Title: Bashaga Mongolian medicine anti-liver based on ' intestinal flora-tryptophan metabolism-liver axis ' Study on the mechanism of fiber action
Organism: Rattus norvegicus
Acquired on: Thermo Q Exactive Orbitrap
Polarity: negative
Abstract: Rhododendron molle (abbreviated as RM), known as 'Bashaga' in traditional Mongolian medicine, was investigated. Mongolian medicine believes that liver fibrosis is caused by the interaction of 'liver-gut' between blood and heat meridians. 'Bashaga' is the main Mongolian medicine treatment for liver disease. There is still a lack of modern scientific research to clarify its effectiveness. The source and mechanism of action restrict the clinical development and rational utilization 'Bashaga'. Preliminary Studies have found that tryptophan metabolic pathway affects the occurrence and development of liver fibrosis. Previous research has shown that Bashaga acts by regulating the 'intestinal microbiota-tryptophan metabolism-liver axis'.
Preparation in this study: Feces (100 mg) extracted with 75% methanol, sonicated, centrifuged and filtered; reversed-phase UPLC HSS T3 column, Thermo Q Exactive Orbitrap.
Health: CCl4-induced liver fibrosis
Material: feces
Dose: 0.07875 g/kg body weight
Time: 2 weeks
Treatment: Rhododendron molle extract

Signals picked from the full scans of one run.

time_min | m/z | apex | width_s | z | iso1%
11.86 | 477.3251 | 2.8e5 | 43 | 1 | 31
11.86 | 495.3146 | 2.2e5 | 11 | - | -
11.86 | 481.2992 | 2.2e5 | 11 | - | -
11.86 | 167.9307 | 1.4e5 | 9 | - | -
11.86 | 147.9618 | 1.4e5 | 13 | - | -
11.86 | 743.6149 | 9.8e4 | 11 | - | -
11.86 | 653.5111 | 8.8e4 | 11 | - | -
11.86 | 631.5261 | 8.6e4 | 11 | - | -
11.86 | 549.0858 | 8.4e4 | 11 | - | -
11.86 | 505.3559 | 8.1e4 | 11 | - | -
11.86 | 153.0043 | 8.0e4 | 34 | - | -
11.86 | 282.9408 | 2.8e4 | 17 | - | -
11.89 | 141.9226 | 4.9e5 | 64 | - | -
11.89 | 521.2570 | 3.3e5 | 11 | - | -
11.89 | 178.8427 | 1.9e5 | 13 | - | -
11.89 | 573.4517 | 1.8e5 | 17 | - | -
11.89 | 134.8989 | 1.6e5 | 15 | - | -
11.89 | 216.9439 | 1.3e5 | 15 | - | -
11.89 | 115.9535 | 1.3e5 | 24 | - | -
11.89 | 671.5572 | 1.2e5 | 21 | - | -
11.89 | 136.0253 | 1.1e5 | 15 | - | -
11.89 | 245.0022 | 7.9e4 | 15 | - | -
11.89 | 397.3681 | 7.8e4 | 28 | - | -
11.89 | 115.9265 | 7.4e4 | 38 | - | -
11.89 | 595.3661 | 6.9e4 | 11 | - | -
11.89 | 213.8185 | 6.9e4 | 17 | - | -
11.89 | 481.0989 | 3.8e4 | 13 | - | -
11.89 | 652.4412 | 3.7e4 | 15 | - | -
11.89 | 100.9245 | 3.4e4 | 38 | - | -
11.89 | 571.4363 | 3.3e4 | 45 | - | -
11.89 | 200.9537 | 3.0e4 | 17 | - | -
11.93 | 115.9237 | 3.4e5 | 83 | - | -
11.93 | 327.2539 | 3.0e5 | 11 | - | -
11.93 | 160.0240 | 2.9e5 | 43 | - | -
11.93 | 188.9487 | 2.1e5 | 21 | - | -
11.93 | 525.3254 | 1.9e5 | 11 | - | -
11.93 | 328.0519 | 1.9e5 | 15 | - | -
11.93 | 356.0470 | 1.9e5 | 26 | - | -
11.93 | 130.9278 | 1.4e5 | 41 | - | -
11.93 | 180.8413 | 1.0e5 | 19 | - | -
